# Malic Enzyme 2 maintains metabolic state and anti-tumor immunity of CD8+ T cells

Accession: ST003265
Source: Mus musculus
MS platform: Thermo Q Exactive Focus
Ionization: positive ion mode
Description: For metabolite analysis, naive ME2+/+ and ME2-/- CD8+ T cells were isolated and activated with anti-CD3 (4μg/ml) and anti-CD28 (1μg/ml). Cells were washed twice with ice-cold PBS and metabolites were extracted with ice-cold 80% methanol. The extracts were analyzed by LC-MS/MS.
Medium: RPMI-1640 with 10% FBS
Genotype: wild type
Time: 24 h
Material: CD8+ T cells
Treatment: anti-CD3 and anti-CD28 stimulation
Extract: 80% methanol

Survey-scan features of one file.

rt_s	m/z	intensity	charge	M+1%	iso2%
878	732.693	1.9e6	-	-	-
878	674.734	1.7e6	-	-	-
878	459.802	1.6e6	-	-	-
878	428.036	1.5e6	-	-	-
878	554.776	1.5e6	-	-	-
878	472.000	1.5e6	-	-	-
878	346.863	1.4e6	-	-	-
878	374.858	1.3e6	-	-	-
878	510.812	1.3e6	-	-	-
878	519.782	1.2e6	-	-	-
878	286.893	1.2e6	-	-	-
878	758.716	1.1e6	-	-	-
878	322.919	1.1e6	-	-	-
878	268.987	1.0e6	-	-	-
878	248.937	9.1e5	-	-	-
878	696.716	7.7e5	-	-	-
878	450.874	7.2e5	-	-	-
878	692.771	6.6e5	-	-	-
878	428.834	6.1e5	-	-	-
878	748.750	4.3e5	-	-	-
878	742.827	3.7e5	-	-	-
878	740.765	3.4e5	-	-	-
879	657.123	2.4e6	-	-	-
879	344.910	2.3e6	-	-	-
879	612.734	2.2e6	-	-	-
879	448.895	2.2e6	-	-	-
879	672.756	2.0e6	-	-	-
879	232.917	1.8e6	-	-	-
879	368.845	1.7e6	-	-	-
879	614.797	1.7e6	-	-	-
879	494.838	1.5e6	-	-	-
879	636.863	1.5e6	-	-	-
879	554.859	1.5e6	-	-	-
879	754.759	1.4e6	-	-	-
879	390.853	1.3e6	-	-	-
879	701.087	1.3e6	-	-	-
879	616.776	1.2e6	-	-	-
879	352.922	1.1e6	-	-	-
879	696.800	1.0e6	-	-	-
879	778.803	9.8e5	-	-	-
879	756.738	9.7e5	-	-	-
879	430.823	9.1e5	-	-	-
879	794.693	7.7e5	-	-	-
879	472.856	7.3e5	-	-	-
879	694.738	6.6e5	-	-	-
879	594.794	6.4e5	-	-	-
880	745.051	1.8e5	1	25	-
880	634.800	2.3e6	-	-	-
880	738.868	2.2e6	1	9	-
880	266.897	1.9e6	-	-	-
880	776.824	1.8e6	-	-	-
880	314.920	1.6e6	-	-	-
880	798.889	1.4e6	-	-	-
880	636.779	1.2e6	-	-	-
880	412.918	1.2e6	-	-	-
880	450.848	1.1e6	-	-	-
880	718.782	1.1e6	-	-	-
880	308.933	9.8e5	-	-	-
880	716.803	9.6e5	-	-	-
880	575.851	8.8e5	-	-	-
880	742.828	5.2e5	-	-	-
880	740.805	5.1e5	-	-	-
881	221.988	2.3e6	-	-	-
881	576.841	2.1e6	-	-	-
881	820.871	1.8e6	-	-	-
881	658.844	1.8e6	-	-	-
881	418.905	1.7e6	-	-	-
881	247.936	1.7e6	-	-	-
881	269.918	1.7e6	-	-	-
881	200.006	1.6e6	-	-	-
881	422.878	1.4e6	-	-	-
881	544.893	1.4e6	-	-	-
881	494.921	1.4e6	-	-	-
881	475.860	1.2e6	-	-	-
881	596.844	1.1e6	-	-	-
881	403.900	1.0e6	-	-	-
881	270.919	1.0e6	-	-	-
881	178.024	9.5e5	-	-	-
882	743.850	1.9e5	-	-	-
882	746.836	1.6e5	-	-	-
882	658.928	2.4e6	-	-	-
882	718.866	2.0e6	-	-	-
882	186.989	1.8e6	-	-	-
882	478.926	1.5e6	-	-	-
882	704.871	1.5e6	-	-	-
882	447.890	1.4e6	-	-	-
882	740.847	1.4e6	-	-	-
882	469.871	1.4e6	-	-	-
882	497.883	1.3e6	-	-	-
882	800.869	9.9e5	-	-	-
882	682.889	9.3e5	-	-	-
882	585.894	8.4e5	-	-	-
884	650.899	2.2e6	-	-	-
884	433.924	1.6e6	-	-	-
884	575.949	1.6e6	-	-	-
884	484.453	1.5e6	-	-	-
884	649.910	1.3e6	-	-	-
884	691.900	1.1e6	-	-	-
885	739.900	2.5e5	-	-	-
885	409.934	2.3e6	-	-	-
885	247.964	2.3e6	-	-	-
885	426.987	1.9e6	-	-	-
885	632.911	1.9e6	-	-	-
885	772.914	1.8e6	-	-	-
885	485.903	1.8e6	-	-	-
885	515.914	1.8e6	-	-	-
885	559.945	1.7e6	-	-	-
885	591.909	1.6e6	-	-	-
885	677.925	1.6e6	-	-	-
885	493.973	1.6e6	-	-	-
885	637.927	1.5e6	-	-	-
885	268.936	1.4e6	-	-	-
885	212.972	1.4e6	-	-	-
885	535.901	1.3e6	-	-	-
885	269.994	1.2e6	-	-	-
885	580.430	1.1e6	-	-	-
885	732.902	9.9e5	-	-	-
885	742.484	7.7e5	-	-	-
885	742.399	1.9e5	-	-	-
886	747.916	4.4e5	-	-	-
886	626.937	2.3e6	-	-	-
886	585.936	2.0e6	-	-	-
886	515.927	2.0e6	-	-	-
886	187.001	2.0e6	-	-	-
886	567.906	1.8e6	-	-	-
886	690.911	1.7e6	-	-	-
886	500.908	1.6e6	-	-	-
886	566.497	1.5e6	-	-	-
886	525.454	1.4e6	-	-	-
886	608.908	1.3e6	-	-	-
886	759.928	1.1e6	-	-	-
886	744.883	9.6e5	-	-	-
886	742.441	8.6e5	1	8	-
887	186.990	2.4e6	-	-	-
887	718.923	2.3e6	-	-	-
887	664.915	2.1e6	-	-	-
887	619.479	1.8e6	-	-	-
887	575.976	1.6e6	-	-	-
887	537.476	1.6e6	-	-	-
887	550.908	1.5e6	-	-	-
887	630.962	1.5e6	-	-	-
887	703.435	1.4e6	-	-	-
887	750.892	1.1e6	-	-	-
887	294.964	1.1e6	-	-	-
888	742.884	7.3e5	-	-	-
888	582.912	2.0e6	-	-	-
888	662.433	1.9e6	-	-	-
888	301.141	1.8e6	-	-	-
888	589.961	1.6e6	-	-	-
888	743.892	1.4e6	-	-	-
888	744.393	2.3e5	-	-	-
889	714.914	2.1e6	-	-	-
889	376.967	1.3e6	-	-	-
889	672.463	9.9e5	-	-	-
890	748.907	1.8e5	-	-	-
890	597.917	2.2e6	-	-	-
890	568.937	2.2e6	-	-	-
890	719.931	2.2e6	-	-	-
890	854.917	1.7e6	-	-	-
890	761.936	1.6e6	-	-	-
890	622.951	1.6e6	-	-	-
890	820.954	1.5e6	-	-	-
890	948.900	1.3e6	-	-	-
890	595.974	1.2e6	-	-	-
892	667.939	2.3e6	-	-	-
892	269.994	2.2e6	-	-	-
892	526.905	2.0e6	-	-	-
892	837.918	2.0e6	-	-	-
892	660.964	1.8e6	-	-	-
892	746.918	1.4e6	-	-	-
892	638.973	1.3e6	-	-	-
892	458.970	1.3e6	-	-	-
892	993.010	1.3e6	-	-	-
892	739.983	7.0e5	-	-	-
893	527.448	2.3e6	-	-	-
893	551.967	1.7e6	-	-	-
893	529.985	1.7e6	-	-	-
893	744.436	1.6e6	-	-	-
893	268.939	1.5e6	-	-	-
893	690.911	1.4e6	-	-	-
894	796.917	2.1e6	-	-	-
894	801.934	1.9e6	-	-	-
894	671.964	1.8e6	-	-	-
894	679.919	1.6e6	-	-	-
894	597.972	1.3e6	-	-	-
894	612.984	1.3e6	-	-	-
894	744.937	1.1e6	-	-	-
894	740.537	7.1e5	-	-	-
895	741.467	1.1e5	-	-	-
895	360.947	2.4e6	-	-	-
895	595.931	2.4e6	-	-	-
895	269.059	2.4e6	-	-	-
895	474.466	2.3e6	-	-	-
895	672.997	2.2e6	-	-	-
895	366.975	2.0e6	-	-	-
895	685.934	1.5e6	-	-	-
895	503.933	1.4e6	-	-	-
895	180.978	1.4e6	-	-	-
895	609.952	1.3e6	-	-	-
895	739.940	1.8e5	-	-	-
896	572.962	2.4e6	-	-	-
896	531.961	2.4e6	-	-	-
896	507.958	2.2e6	-	-	-
896	826.440	2.2e6	-	-	-
896	715.457	2.0e6	-	-	-
896	613.964	2.0e6	-	-	-
896	573.949	1.9e6	-	-	-
896	948.942	1.9e6	-	-	-
896	738.951	1.8e6	-	-	-
896	645.936	1.7e6	-	-	-
897	896.461	2.3e6	-	-	-
897	878.919	1.8e6	-	-	-
897	830.007	1.8e6	-	-	-
897	538.885	1.5e6	-	-	-
897	518.015	1.4e6	-	-	-
897	569.493	1.3e6	-	-	-
898	434.000	1.9e6	-	-	-
898	673.912	1.5e6	-	-	-
898	458.970	1.4e6	-	-	-
898	978.464	1.3e6	-	-	-
898	748.949	1.0e6	-	-	-
898	740.487	9.8e5	-	-	-
899	744.015	3.0e5	1	20	-
900	600.019	1.9e6	-	-	-
900	592.453	1.8e6	-	-	-
900	712.965	1.7e6	-	-	-
901	989.945	2.3e6	-	-	-
901	494.527	1.7e6	-	-	-
901	826.439	1.7e6	-	-	-
901	601.942	1.5e6	-	-	-
901	689.963	1.1e6	-	-	-
901	268.980	1.1e6	-	-	-
901	609.007	1.0e6	-	-	-
901	740.493	8.1e5	-	-	-
902	486.989	2.3e6	-	-	-
902	518.015	2.2e6	-	-	-
902	631.004	2.1e6	-	-	-
902	602.485	2.0e6	-	-	-
902	920.464	1.6e6	-	-	-
903	741.036	1.7e5	-	-	-
903	227.991	2.4e6	-	-	-
903	756.459	1.9e6	-	-	-
903	925.480	1.9e6	-	-	-
903	682.021	1.5e6	-	-	-
903	702.891	1.4e6	-	-	-
903	351.921	1.1e6	-	-	-
904	255.986	2.3e6	-	-	-
904	830.007	2.3e6	-	-	-
904	268.937	2.2e6	-	-	-
904	576.530	2.2e6	-	-	-
904	990.487	1.9e6	-	-	-
904	740.537	1.4e6	-	-	-
904	667.989	1.0e6	-	-	-
904	739.982	7.2e5	-	-	-
905	654.965	2.4e6	-	-	-
905	852.965	2.2e6	-	-	-
905	301.141	2.0e6	-	-	-
905	102.780	1.9e6	-	-	-
905	802.977	1.9e6	-	-	-
905	662.976	1.7e6	-	-	-
905	515.968	1.3e6	-	-	-
905	767.938	1.1e6	-	-	-
906	877.515	2.3e6	-	-	-
906	72.221	2.0e6	-	-	-
906	684.488	1.8e6	-	-	-
906	982.977	1.5e6	-	-	-
906	81.333	1.4e6	-	-	-
906	618.977	1.2e6	-	-	-
906	128.752	1.1e6	-	-	-
906	742.484	6.6e5	-	-	-
908	855.459	1.8e6	-	-	-
908	590.003	1.6e6	-	-	-
908	679.052	1.5e6	-	-	-
908	930.497	1.4e6	-	-	-
908	294.964	1.3e6	-	-	-
908	713.509	1.3e6	-	-	-
908	741.982	8.7e5	-	-	-
909	748.005	2.4e6	-	-	-
909	959.016	2.1e6	-	-	-
909	912.010	1.6e6	-	-	-
909	794.967	1.6e6	-	-	-
909	96.331	1.2e6	-	-	-
909	108.251	1.1e6	-	-	-
910	790.493	2.2e6	-	-	-
910	531.961	2.1e6	-	-	-
910	391.961	1.7e6	-	-	-
910	934.968	1.6e6	-	-	-
910	745.481	7.2e5	-	-	-
911	458.970	2.0e6	-	-	-
911	366.975	1.7e6	-	-	-
911	76.777	1.7e6	-	-	-
911	744.437	1.6e6	-	-	-
911	836.513	1.2e6	-	-	-
911	85.889	9.5e5	-	-	-
912	643.487	2.4e6	-	-	-
912	268.937	2.3e6	-	-	-
912	766.491	2.1e6	-	-	-
912	849.940	1.9e6	-	-	-
912	848.493	1.9e6	-	-	-
912	436.012	1.5e6	-	-	-
912	556.511	1.3e6	-	-	-
912	575.010	1.2e6	-	-	-
912	186.960	1.1e6	-	-	-
913	826.982	2.0e6	-	-	-
913	457.467	1.9e6	-	-	-
913	75.557	1.7e6	-	-	-
913	520.482	1.5e6	-	-	-
913	577.975	1.4e6	-	-	-
914	797.460	1.9e6	-	-	-
914	756.459	1.9e6	-	-	-
914	84.669	1.4e6	-	-	-
914	846.028	9.8e5	-	-	-
916	613.964	2.3e6	-	-	-
916	514.987	2.1e6	-	-	-
916	596.476	2.0e6	-	-	-
916	637.477	1.5e6	-	-	-
916	636.920	1.4e6	-	-	-
916	942.476	1.1e6	-	-	-
916	742.483	6.5e5	-	-	-
917	600.019	1.7e6	-	-	-
917	651.497	1.3e6	-	-	-
917	809.942	1.2e6	-	-	-
917	741.982	8.6e5	-	-	-
918	900.973	2.2e6	-	-	-
918	692.498	2.2e6	-	-	-
918	807.492	2.0e6	-	-	-
918	602.485	1.9e6	-	-	-
918	351.997	1.6e6	-	-	-
918	953.956	1.4e6	-	-	-
918	740.972	1.9e5	-	-	-
919	486.989	2.4e6	-	-	-
919	572.963	2.4e6	-	-	-
919	718.979	2.4e6	-	-	-
919	643.487	2.2e6	-	-	-
919	990.989	2.0e6	-	-	-
919	269.994	1.9e6	-	-	-
919	725.490	1.7e6	-	-	-
919	961.466	1.6e6	-	-	-
919	596.978	1.4e6	-	-	-
919	872.496	1.4e6	-	-	-
919	977.961	1.3e6	-	-	-
919	982.977	1.3e6	-	-	-
920	859.973	2.2e6	-	-	-
920	826.982	2.2e6	-	-	-
920	106.996	2.2e6	-	-	-
920	87.220	2.1e6	-	-	-
920	597.042	2.1e6	-	-	-
920	802.975	1.7e6	-	-	-
920	569.494	1.7e6	-	-	-
920	656.949	1.6e6	-	-	-
920	550.974	1.3e6	-	-	-
920	85.889	9.5e5	-	-	-
921	708.490	2.3e6	-	-	-
921	661.932	2.1e6	-	-	-
921	597.035	1.9e6	-	-	-
921	269.015	1.9e6	-	-	-
921	534.974	1.8e6	-	-	-
921	920.464	1.7e6	-	-	-
921	672.507	1.3e6	-	-	-
921	755.000	9.4e5	-	-	-
921	73.553	7.8e5	-	-	-
921	739.982	7.4e5	-	-	-
922	786.958	1.7e6	-	-	-
922	908.985	1.4e6	-	-	-
922	458.970	1.3e6	-	-	-
922	435.978	9.3e5	-	-	-
924	715.457	2.2e6	-	-	-
924	427.944	2.2e6	-	-	-
924	633.454	2.1e6	-	-	-
924	767.938	2.1e6	-	-	-
924	592.452	1.9e6	-	-	-
924	622.951	1.9e6	-	-	-
924	704.954	1.8e6	-	-	-
924	269.061	1.7e6	-	-	-
924	510.449	1.7e6	-	-	-
924	742.968	1.6e6	-	-	-
924	212.972	1.5e6	-	-	-
924	105.007	1.3e6	-	-	-
924	748.949	9.5e5	-	-	-
924	472.913	8.5e5	-	-	-
925	520.920	1.9e6	-	-	-
925	540.948	1.8e6	-	-	-
925	308.933	1.7e6	-	-	-
925	376.942	1.6e6	-	-	-
925	164.995	1.1e6	-	-	-
925	390.910	1.0e6	-	-	-
925	532.952	8.7e5	-	-	-
925	739.418	6.9e5	-	-	-
925	302.144	6.5e5	-	-	-
926	438.916	2.2e6	-	-	-
926	210.956	2.1e6	-	-	-
926	422.885	2.0e6	-	-	-
926	504.888	1.9e6	-	-	-
926	356.913	1.8e6	-	-	-
926	302.974	1.5e6	-	-	-
926	308.907	1.5e6	-	-	-
926	144.927	1.4e6	-	-	-
926	368.946	8.2e5	-	-	-
926	107.967	5.9e5	-	-	-
927	168.946	2.1e6	-	-	-
